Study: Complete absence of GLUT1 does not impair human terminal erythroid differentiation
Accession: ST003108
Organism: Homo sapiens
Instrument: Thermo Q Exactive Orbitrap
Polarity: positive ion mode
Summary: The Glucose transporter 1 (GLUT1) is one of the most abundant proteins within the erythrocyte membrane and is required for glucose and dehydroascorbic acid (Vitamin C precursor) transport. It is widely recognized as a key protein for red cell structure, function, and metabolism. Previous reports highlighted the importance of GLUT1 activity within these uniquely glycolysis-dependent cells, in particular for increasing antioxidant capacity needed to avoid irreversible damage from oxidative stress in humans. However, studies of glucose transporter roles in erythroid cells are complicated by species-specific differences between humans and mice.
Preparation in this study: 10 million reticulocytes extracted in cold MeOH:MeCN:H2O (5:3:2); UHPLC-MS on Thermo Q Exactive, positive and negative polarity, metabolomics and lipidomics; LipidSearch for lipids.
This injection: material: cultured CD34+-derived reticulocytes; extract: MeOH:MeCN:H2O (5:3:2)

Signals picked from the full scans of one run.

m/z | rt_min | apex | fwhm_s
142.9867 | 3.79 | 3.4e5 | 4
153.9933 | 3.79 | 3.0e5 | 10
174.9567 | 3.79 | 1.1e6 | 5
133.9302 | 3.79 | 5.0e5 | 7
200.9955 | 3.79 | 4.5e5 | 15
380.2556 | 3.79 | 4.4e5 | 7
176.9526 | 3.79 | 4.2e5 | 5
496.3392 | 3.80 | 1.7e6 | 4
124.9565 | 3.80 | 4.6e5 | 11
297.1462 | 3.80 | 4.3e5 | 3
116.9722 | 3.81 | 6.3e5 | 11
117.9598 | 3.81 | 1.4e6 | 22
296.1460 | 3.81 | 8.3e5 | 4
110.0090 | 3.81 | 4.3e5 | 9
110.5221 | 3.82 | 3.9e6 | 4
201.9756 | 3.84 | 3.9e5 | 4
284.9101 | 3.84 | 2.9e5 | 5
199.9751 | 3.85 | 4.8e5 | 6
282.9100 | 3.86 | 1.6e6 | 7
241.8835 | 3.86 | 1.5e6 | 8
165.9829 | 3.86 | 5.2e5 | 20
213.9827 | 3.86 | 4.9e5 | 11
170.9609 | 3.89 | 2.9e5 | 13
110.5221 | 3.90 | 7.8e6 | 11
109.0228 | 3.90 | 6.6e6 | 11
110.0203 | 3.91 | 9.7e7 | 11
154.9901 | 3.91 | 3.4e7 | 13
172.9563 | 3.91 | 4.6e6 | 14
83.0611 | 3.91 | 1.5e6 | 15
110.5189 | 3.91 | 1.1e6 | 12
196.0166 | 3.91 | 4.4e5 | 9
69.9945 | 3.91 | 4.1e5 | 3
117.0282 | 3.91 | 3.5e5 | 6
138.9952 | 3.91 | 5.0e6 | 13
152.9948 | 3.91 | 2.3e6 | 13
137.9875 | 3.91 | 1.5e6 | 15
169.9772 | 3.91 | 4.5e5 | 19
128.9509 | 3.93 | 1.3e6 | 39
110.0089 | 3.94 | 3.6e5 | 2
82.9973 | 3.94 | 1.3e6 | 5
277.8597 | 3.94 | 9.7e5 | 10
69.4958 | 3.94 | 4.2e5 | 6
326.9196 | 3.94 | 3.1e5 | 8
155.9905 | 3.95 | 7.6e5 | 14
96.9615 | 3.95 | 6.3e5 | 15
114.9612 | 3.95 | 3.4e5 | 12
111.9687 | 3.96 | 4.3e6 | 13
131.9298 | 3.96 | 3.1e6 | 18
133.9268 | 3.96 | 9.6e5 | 17
318.8862 | 3.96 | 7.9e5 | 11
279.8563 | 3.96 | 2.9e5 | 10
136.9999 | 3.96 | 2.9e5 | 10
69.9945 | 3.96 | 4.7e5 | 3
99.0142 | 3.97 | 1.5e6 | 19
89.0113 | 3.97 | 4.4e5 | 8
244.8668 | 3.97 | 4.4e5 | 8
114.9717 | 3.97 | 3.5e5 | 6
112.9562 | 3.97 | 3.0e5 | 23
89.5072 | 3.97 | 9.6e7 | 12
113.9639 | 3.97 | 7.4e7 | 14
141.9585 | 3.97 | 3.1e7 | 12
98.5125 | 3.97 | 2.5e7 | 17
287.8884 | 3.97 | 8.3e6 | 8
68.9943 | 3.97 | 7.8e6 | 12
77.9995 | 3.97 | 6.7e6 | 15
88.5098 | 3.97 | 6.5e6 | 12
90.0090 | 3.97 | 6.3e6 | 12
97.9693 | 3.97 | 4.2e6 | 11
328.9149 | 3.97 | 2.8e6 | 9
246.8620 | 3.97 | 2.7e6 | 8
144.9821 | 3.97 | 2.6e6 | 13
159.9691 | 3.97 | 2.3e6 | 15
90.0076 | 3.97 | 2.3e6 | 12
139.9632 | 3.97 | 2.0e6 | 12
72.9380 | 3.97 | 1.9e6 | 13
114.9644 | 3.97 | 1.9e6 | 13
285.8931 | 3.97 | 1.2e6 | 8
90.0059 | 3.97 | 1.1e6 | 12
154.9668 | 3.97 | 7.2e5 | 25
264.8725 | 3.97 | 6.8e5 | 10
318.7917 | 3.97 | 6.7e5 | 8
142.9590 | 3.97 | 6.7e5 | 11
99.0127 | 3.97 | 6.2e5 | 13
108.9618 | 3.97 | 5.4e5 | 20
100.9325 | 3.97 | 5.1e5 | 10
359.8181 | 3.97 | 5.0e5 | 8
77.0019 | 3.97 | 4.5e5 | 13
67.9967 | 3.97 | 4.5e5 | 12
259.8937 | 3.97 | 4.1e5 | 11
96.5152 | 3.97 | 3.7e5 | 16
111.0237 | 3.97 | 3.4e5 | 9
97.5149 | 3.98 | 1.6e6 | 17
167.9984 | 3.98 | 4.2e5 | 21
103.9560 | 3.98 | 3.6e5 | 13
182.9850 | 4.00 | 2.0e7 | 10
180.9896 | 4.00 | 1.4e6 | 9
111.9847 | 4.00 | 3.5e5 | 23
89.0090 | 4.01 | 1.1e6 | 22
146.9803 | 4.01 | 1.1e6 | 13
109.5244 | 4.01 | 4.5e5 | 3
197.0006 | 4.01 | 4.0e5 | 11
125.9643 | 4.01 | 3.9e5 | 11
149.9403 | 4.01 | 3.9e5 | 21
110.0090 | 4.01 | 3.5e5 | 9
91.0093 | 4.02 | 4.3e5 | 7
78.5012 | 4.02 | 2.9e5 | 13
110.5221 | 4.03 | 4.7e6 | 4
115.9644 | 4.03 | 3.6e6 | 17
131.9743 | 4.03 | 2.5e6 | 16
126.9721 | 4.03 | 1.6e6 | 15
155.9741 | 4.03 | 8.9e5 | 17
112.9671 | 4.03 | 8.7e5 | 21
116.9722 | 4.03 | 8.1e5 | 14
140.9616 | 4.03 | 4.6e5 | 13
193.9299 | 4.03 | 3.3e5 | 21
69.9945 | 4.04 | 3.8e5 | 6
140.0818 | 4.06 | 4.9e5 | 1
121.9663 | 4.06 | 3.0e5 | 13
98.0142 | 4.07 | 3.3e5 | 14
200.9721 | 4.09 | 2.9e5 | 46
110.5221 | 4.10 | 2.2e6 | 1
171.9928 | 4.11 | 3.9e5 | 14
199.9877 | 4.11 | 3.6e5 | 14
114.9718 | 4.14 | 4.0e5 | 21
130.9665 | 4.15 | 1.1e6 | 31
158.9613 | 4.15 | 3.2e6 | 24
186.9561 | 4.19 | 8.1e5 | 20
87.0047 | 4.20 | 1.9e6 | 35
140.0818 | 4.36 | 4.0e5 | 7
